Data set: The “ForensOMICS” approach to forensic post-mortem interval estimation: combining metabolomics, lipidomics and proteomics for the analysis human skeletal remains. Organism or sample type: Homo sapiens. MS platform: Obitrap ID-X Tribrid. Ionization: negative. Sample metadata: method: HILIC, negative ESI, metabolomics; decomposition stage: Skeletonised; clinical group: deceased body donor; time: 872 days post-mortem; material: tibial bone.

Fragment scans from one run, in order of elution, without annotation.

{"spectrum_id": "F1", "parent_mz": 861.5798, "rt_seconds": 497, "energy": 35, "mz": [90.0773, 168.0423, 308.0319, 328.7165, 332.9881, 339.0843, 348.8466, 366.2121, 440.9272, 524.0240, 708.8125, 747.5866, 768.8058, 793.5923, 801.6464, 815.6455], "i": [3, 15, 4, 5, 4, 5, 5, 4, 4, 5, 5, 18, 5, 10, 100, 17]}

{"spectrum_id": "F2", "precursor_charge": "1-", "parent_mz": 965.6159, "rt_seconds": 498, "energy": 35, "mz": [98.8832, 128.8963, 163.1557, 164.1568, 196.1467, 234.0769, 242.8790, 279.9381, 439.7202, 478.5317, 513.5948], "i": [44, 58, 65, 72, 75, 71, 81, 96, 100, 96, 79]}

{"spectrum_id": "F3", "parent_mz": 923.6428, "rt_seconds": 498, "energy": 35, "mz": [97.9195, 102.9713, 112.9848, 127.8969, 133.8959, 139.1742, 150.9620, 184.0143, 261.1528, 319.9176, 322.0365, 336.8853, 373.7822, 444.9843, 545.9962, 572.4304, 795.6330, 809.5557, 877.5457], "i": [22, 20, 100, 26, 22, 33, 26, 28, 32, 33, 35, 39, 34, 38, 35, 36, 87, 68, 72]}

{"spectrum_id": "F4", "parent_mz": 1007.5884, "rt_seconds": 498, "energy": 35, "mz": [112.9850, 135.8876, 145.8315, 208.9412, 266.9474, 560.0149, 608.4502, 631.4340, 798.1401, 822.9850, 966.1089], "i": [62, 58, 71, 69, 81, 85, 78, 82, 95, 100, 83]}

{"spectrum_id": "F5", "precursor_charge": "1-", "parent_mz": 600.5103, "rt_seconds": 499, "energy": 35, "mz": [197.9708, 203.8245, 277.8318, 464.2738, 467.3137, 480.2949, 554.3681, 554.5433, 600.5070], "i": [45, 49, 48, 86, 47, 100, 71, 57, 66]}

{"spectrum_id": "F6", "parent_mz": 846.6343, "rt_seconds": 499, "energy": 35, "mz": [93.0921, 100.9328, 103.9525, 107.8568, 141.1255, 177.8480, 191.8687, 205.9051, 226.1485, 281.9658, 358.1339, 410.8301, 432.4046, 570.2095, 748.4693, 796.6389], "i": [14, 23, 15, 14, 16, 19, 18, 20, 19, 25, 23, 22, 28, 25, 24, 100]}

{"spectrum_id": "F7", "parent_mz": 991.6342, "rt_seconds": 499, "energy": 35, "mz": [109.0209, 110.9370, 112.9849, 113.8912, 128.0083, 149.9881, 229.1898, 326.3143, 763.4883, 795.6359, 809.5597, 877.5458], "i": [30, 32, 68, 30, 36, 37, 40, 47, 65, 73, 100, 100]}

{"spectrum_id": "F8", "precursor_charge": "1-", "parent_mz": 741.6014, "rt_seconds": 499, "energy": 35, "mz": [85.0912, 90.9879, 144.0047, 148.1734, 175.1303, 241.2881, 266.7309, 300.3416, 484.4723, 697.3810], "i": [17, 26, 44, 41, 37, 37, 40, 46, 45, 100]}

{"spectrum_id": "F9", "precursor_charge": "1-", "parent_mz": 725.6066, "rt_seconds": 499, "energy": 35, "mz": [94.9082, 95.9317, 99.0453, 100.9334, 115.9205, 158.9758, 279.2336, 295.2263, 296.2351, 338.8730, 379.4367, 387.2909, 389.3059, 421.3124, 459.8741, 625.5572, 653.5903, 655.6016, 677.0454, 679.5696, 697.6146, 707.6016, 717.4013, 725.6117], "i": [1, 1, 1, 1, 1, 2, 3, 1, 1, 1, 1, 2, 1, 1, 1, 1, 7, 1, 1, 2, 1, 3, 1, 100]}

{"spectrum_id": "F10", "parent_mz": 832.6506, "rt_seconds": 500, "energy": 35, "mz": [112.9847, 138.8912, 146.0360, 165.0598, 168.0413, 178.1251, 269.2472, 281.2465, 283.2621, 295.2625, 324.1631, 332.2621, 398.3786, 476.5114, 522.2512, 574.7125, 654.3471, 691.4995, 772.5814, 786.4429, 798.3683, 801.8910], "i": [4, 2, 3, 3, 4, 3, 7, 50, 56, 7, 3, 3, 3, 3, 4, 4, 4, 4, 100, 21, 4, 4]}

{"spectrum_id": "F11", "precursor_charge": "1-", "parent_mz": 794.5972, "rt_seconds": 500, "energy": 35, "mz": [124.8562, 145.8165, 218.0294, 317.0251, 324.1389, 379.0360, 607.4477, 658.5597, 676.5668, 726.6083, 729.5722, 744.6070, 748.5253, 748.5911, 794.5963], "i": [4, 5, 5, 7, 6, 6, 8, 8, 13, 25, 8, 15, 8, 100, 45]}

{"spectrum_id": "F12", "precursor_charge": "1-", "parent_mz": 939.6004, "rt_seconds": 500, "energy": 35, "mz": [105.1295, 106.9356, 112.9850, 126.1095, 157.0412, 175.8505, 187.1817, 285.1260, 603.1359, 629.3228, 691.4849, 743.6025, 761.4203], "i": [28, 26, 77, 31, 35, 42, 38, 40, 45, 52, 45, 71, 100]}

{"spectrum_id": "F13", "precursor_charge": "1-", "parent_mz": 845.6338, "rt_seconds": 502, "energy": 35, "mz": [94.9590, 98.8804, 131.1472, 226.9042, 265.1540, 288.9063, 657.5515, 796.6406], "i": [14, 15, 18, 26, 28, 26, 32, 100]}

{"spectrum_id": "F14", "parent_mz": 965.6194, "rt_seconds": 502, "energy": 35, "mz": [106.9997, 112.9850, 213.8487, 218.9071, 233.1082, 392.1440, 777.1447, 827.8156, 834.5180], "i": [50, 100, 63, 70, 78, 70, 76, 77, 80]}

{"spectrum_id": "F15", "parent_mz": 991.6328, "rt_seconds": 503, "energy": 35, "mz": [104.8671, 106.9808, 108.9508, 112.1187, 112.9848, 126.0472, 133.9456, 134.0096, 159.1179, 164.8469, 194.7811, 238.1460, 246.7813, 283.0716, 299.0382, 316.1163, 336.2716, 754.0019, 795.6296, 809.5587, 840.6642, 877.5416], "i": [17, 18, 19, 18, 49, 21, 26, 21, 25, 25, 25, 32, 27, 28, 30, 33, 33, 34, 34, 100, 31, 54]}

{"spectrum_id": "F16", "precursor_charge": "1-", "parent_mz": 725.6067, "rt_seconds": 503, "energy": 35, "mz": [279.2335, 387.2914, 441.3011, 625.5583, 653.5905, 655.6038, 697.6157, 707.6016, 725.6119], "i": [4, 4, 1, 2, 8, 1, 1, 3, 100]}

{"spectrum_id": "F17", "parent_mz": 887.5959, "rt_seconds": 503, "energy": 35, "mz": [104.0192, 109.9937, 125.0255, 145.0078, 150.1774, 158.9745, 206.9389, 252.1327, 285.2834, 317.0771, 645.4549, 745.8895], "i": [53, 68, 65, 68, 67, 100, 79, 98, 77, 77, 86, 94]}

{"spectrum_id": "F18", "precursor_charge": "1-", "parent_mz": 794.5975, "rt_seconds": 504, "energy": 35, "mz": [93.0491, 94.0234, 96.9139, 101.9322, 133.0720, 263.1063, 330.6631, 518.8511, 639.7575, 678.0389, 726.6101, 748.5911, 794.6001], "i": [4, 5, 6, 5, 7, 10, 11, 9, 10, 11, 33, 100, 57]}

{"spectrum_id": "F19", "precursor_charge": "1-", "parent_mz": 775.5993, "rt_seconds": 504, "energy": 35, "mz": [88.0167, 89.0076, 94.9351, 102.0169, 110.9694, 114.9455, 138.1008, 140.0505, 153.1323, 158.0464, 180.1383, 188.0308, 339.2036, 432.7212, 447.4061, 463.2857, 464.2867, 597.3828, 727.8182, 729.4793, 729.6165, 739.6198], "i": [11, 12, 14, 18, 18, 17, 16, 18, 20, 23, 21, 25, 31, 28, 25, 48, 34, 53, 28, 79, 38, 100]}

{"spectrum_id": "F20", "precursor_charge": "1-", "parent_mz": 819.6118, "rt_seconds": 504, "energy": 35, "mz": [95.0425, 149.1774, 487.4465, 503.7085, 513.0443, 555.3538, 630.6611, 769.6193], "i": [12, 15, 19, 23, 17, 21, 19, 100]}

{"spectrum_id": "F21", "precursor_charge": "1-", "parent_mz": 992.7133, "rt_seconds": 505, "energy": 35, "mz": [98.8711, 144.0903, 144.9969, 259.0207, 270.9342, 279.9952, 302.8737, 329.7820, 364.4435, 482.5547, 602.4535, 743.4051, 830.6612, 992.7124], "i": [1, 2, 2, 3, 2, 2, 2, 2, 2, 2, 11, 2, 23, 100]}

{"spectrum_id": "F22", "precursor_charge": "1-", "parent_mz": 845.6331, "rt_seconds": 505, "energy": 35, "mz": [100.9125, 113.9806, 119.0020, 165.0231, 281.2476, 297.2779, 378.7589, 662.4048, 678.2085, 731.3723, 786.5979], "i": [18, 19, 22, 23, 41, 68, 35, 32, 32, 32, 100]}

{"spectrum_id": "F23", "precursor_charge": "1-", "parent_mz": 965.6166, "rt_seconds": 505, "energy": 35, "mz": [112.9850, 290.2606, 320.9711, 333.7582, 402.7957, 413.4134, 796.6483, 959.5978], "i": [82, 77, 83, 91, 86, 90, 100, 95]}

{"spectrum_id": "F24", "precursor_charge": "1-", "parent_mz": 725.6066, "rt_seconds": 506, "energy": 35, "mz": [140.9373, 251.0272, 279.2336, 310.7827, 387.2905, 445.3441, 524.6627, 547.0726, 566.9813, 653.5911, 662.1677, 665.5858, 679.6124, 683.6057, 725.6119], "i": [1, 1, 21, 1, 2, 1, 1, 1, 2, 5, 1, 2, 2, 1, 100]}

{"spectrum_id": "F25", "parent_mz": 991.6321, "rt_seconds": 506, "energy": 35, "mz": [99.9954, 101.9317, 106.8906, 110.0478, 116.1431, 189.1976, 195.1387, 226.9011, 235.0750, 324.1887, 341.1053, 348.1749, 410.0752, 443.1218, 650.6569], "i": [44, 39, 43, 40, 51, 71, 68, 68, 75, 70, 90, 79, 100, 78, 79]}

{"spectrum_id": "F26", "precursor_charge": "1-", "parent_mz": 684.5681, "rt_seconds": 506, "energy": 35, "mz": [112.9850, 130.1201, 324.8318, 426.0611, 462.2840, 505.3185, 506.3206, 523.0859, 552.3370, 637.4150, 638.4172, 684.5671], "i": [7, 4, 3, 4, 4, 37, 100, 3, 5, 5, 50, 37]}

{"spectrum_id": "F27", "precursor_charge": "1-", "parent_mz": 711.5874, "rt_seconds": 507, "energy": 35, "mz": [99.0688, 149.9009, 368.8796, 450.1002, 533.3535, 547.0670, 575.5397, 606.9221, 617.3492, 657.8256, 711.5952], "i": [24, 23, 25, 30, 34, 24, 39, 27, 30, 31, 100]}

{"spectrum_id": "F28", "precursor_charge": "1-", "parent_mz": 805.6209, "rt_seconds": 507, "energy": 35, "mz": [495.3076, 553.4954, 627.5182, 628.5211, 629.3267, 629.5206, 667.6024, 689.5825, 717.5770, 733.6126, 739.6207, 743.5903, 761.4222, 761.6074], "i": [5, 3, 10, 17, 6, 49, 4, 7, 7, 4, 10, 2, 9, 100]}

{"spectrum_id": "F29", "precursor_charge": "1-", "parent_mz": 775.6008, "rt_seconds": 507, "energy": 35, "mz": [100.8582, 123.8708, 200.8924, 257.7335, 277.1444, 358.9029, 463.2870, 505.8342, 597.3870, 729.4778, 739.6193], "i": [16, 21, 33, 27, 33, 31, 41, 30, 100, 74, 92]}

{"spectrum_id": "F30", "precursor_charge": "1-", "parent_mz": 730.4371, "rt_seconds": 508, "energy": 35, "mz": [91.0553, 96.0958, 107.0251, 252.7488, 257.2076, 340.6750, 375.2419, 376.2411, 434.3946, 448.2791, 462.2881, 463.2903, 534.5887, 552.3399, 553.3408, 553.3841, 594.3854, 595.3884, 685.4380], "i": [4, 3, 4, 4, 4, 4, 8, 5, 4, 7, 31, 50, 4, 17, 56, 5, 11, 50, 100]}

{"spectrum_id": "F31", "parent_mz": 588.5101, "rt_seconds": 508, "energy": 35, "mz": [85.1072, 112.9851, 237.8150, 273.1161, 288.8961, 311.8270, 363.0231, 542.4930, 552.6899, 555.6149, 585.0232], "i": [21, 38, 17, 18, 17, 18, 19, 100, 19, 20, 20]}

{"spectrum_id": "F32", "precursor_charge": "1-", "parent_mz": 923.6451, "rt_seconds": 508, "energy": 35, "mz": [112.9850, 124.0310, 765.2830, 800.9791, 836.5953, 887.1581], "i": [64, 74, 94, 100, 92, 94]}

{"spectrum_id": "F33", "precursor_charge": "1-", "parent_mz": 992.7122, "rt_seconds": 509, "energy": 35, "mz": [111.9901, 307.0286, 398.0925, 549.9991, 570.2433, 588.4393, 602.4561, 830.6614, 992.7133], "i": [2, 4, 3, 4, 4, 6, 7, 19, 100]}

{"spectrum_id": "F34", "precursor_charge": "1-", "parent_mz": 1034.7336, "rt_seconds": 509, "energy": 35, "mz": [100.8631, 130.1563, 158.0125, 165.9214, 167.0875, 172.8452, 172.9074, 175.1180, 190.0099, 225.9063, 256.2531, 269.1403, 288.9486, 330.2099, 373.0656, 385.9637, 450.8461, 474.8073, 782.3375, 839.4614, 989.7335], "i": [30, 40, 53, 48, 43, 46, 51, 48, 54, 55, 60, 59, 54, 64, 71, 52, 62, 59, 53, 69, 100]}

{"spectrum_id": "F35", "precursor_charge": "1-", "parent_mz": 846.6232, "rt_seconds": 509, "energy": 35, "mz": [97.0713, 103.0804, 126.9204, 133.9258, 184.1863, 267.8708, 281.2474, 298.0139, 411.2644, 514.1434, 786.5986], "i": [27, 32, 34, 34, 39, 54, 81, 49, 57, 55, 100]}

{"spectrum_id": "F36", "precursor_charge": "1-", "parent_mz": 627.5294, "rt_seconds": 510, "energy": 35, "mz": [94.2682, 104.6578, 111.2326, 117.2794, 124.1609, 125.4652, 128.6052, 142.2574, 173.4037, 173.4128, 178.2538, 186.4821, 203.4622, 264.4309, 336.0570, 388.5746], "i": [9, 9, 9, 9, 10, 11, 9, 9, 100, 21, 12, 13, 9, 9, 10, 9]}

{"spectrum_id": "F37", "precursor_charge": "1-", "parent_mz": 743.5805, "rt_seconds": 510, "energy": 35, "mz": [104.0269, 126.9820, 134.1415, 140.9555, 145.0084, 260.9109, 265.8176, 380.2777, 383.2065, 453.0481, 630.9825, 697.3800, 705.6602], "i": [14, 19, 17, 20, 18, 20, 24, 25, 28, 25, 23, 100, 24]}

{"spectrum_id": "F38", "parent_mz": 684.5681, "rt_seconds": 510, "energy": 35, "mz": [94.9372, 100.9328, 112.9848, 207.0486, 207.0634, 284.7569, 314.2896, 342.8399, 476.2737, 505.3182, 506.3208, 565.2119, 638.4171, 684.5714], "i": [3, 4, 10, 3, 3, 4, 3, 4, 5, 29, 100, 4, 65, 9]}

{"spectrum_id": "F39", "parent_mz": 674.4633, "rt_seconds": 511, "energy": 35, "mz": [105.9203, 201.7773, 261.1303, 558.4097, 640.1542, 674.4624], "i": [5, 5, 14, 100, 6, 44]}

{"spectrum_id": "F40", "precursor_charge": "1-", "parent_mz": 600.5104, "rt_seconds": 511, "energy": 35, "mz": [85.1131, 141.0995, 168.9233, 182.7897, 184.9794, 207.7802, 377.6928, 378.0386, 464.2744, 554.3690], "i": [68, 56, 65, 62, 69, 65, 63, 62, 75, 100]}
